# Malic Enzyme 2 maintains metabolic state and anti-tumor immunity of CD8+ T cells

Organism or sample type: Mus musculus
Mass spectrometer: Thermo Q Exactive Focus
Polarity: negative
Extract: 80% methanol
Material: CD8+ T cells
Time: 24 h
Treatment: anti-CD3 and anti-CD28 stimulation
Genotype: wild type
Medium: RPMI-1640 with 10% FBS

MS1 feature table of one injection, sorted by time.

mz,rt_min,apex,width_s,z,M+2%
155.002,19.44,7.5e5,16,-,-
202.988,19.47,1.0e6,199,-,-
106.041,19.48,8.0e5,11,1,-
96.978,19.48,2.6e5,6,-,-
236.993,19.53,1.8e6,20,-,-
129.056,19.58,4.6e5,131,-,-
76.970,19.61,1.6e6,20,-,-
338.894,19.61,1.7e5,80,-,-
87.009,19.64,1.9e5,23,-,-
78.959,19.65,1.4e6,5,-,-
155.002,19.65,8.1e5,22,-,-
176.984,19.65,6.4e5,123,-,-
91.030,19.65,1.4e5,17,-,-
83.025,19.67,9.0e5,8,-,-
109.041,19.67,2.6e5,15,-,-
154.948,19.68,9.6e5,12,-,-
171.103,19.70,7.4e5,51,-,-
179.038,19.71,2.9e5,7,-,-
252.970,19.73,4.1e5,425,-,-
179.038,19.76,2.8e5,19,-,-
178.960,19.76,1.6e5,66,-,-
78.959,19.77,1.4e6,12,-,-
138.020,19.79,5.0e5,61,-,-
115.040,19.82,8.2e5,15,-,-
96.978,19.82,2.7e5,19,-,-
130.088,19.83,4.3e5,130,-,-
132.982,19.83,4.2e5,104,-,-
76.970,19.85,1.5e6,11,-,-
202.027,19.85,1.4e6,25,1,-
154.948,19.85,1.1e6,6,-,-
73.030,19.85,6.1e5,16,-,-
91.030,19.85,2.0e5,12,-,-
107.025,19.85,1.4e5,7,-,-
157.124,19.87,5.4e5,137,-,-
203.023,19.91,1.5e6,75,-,-
76.970,19.93,1.6e6,20,-,-
78.959,19.93,1.2e6,8,-,-
146.966,19.93,4.2e5,98,-,-
236.993,19.94,2.3e6,26,-,-
159.015,19.94,3.5e5,145,-,-
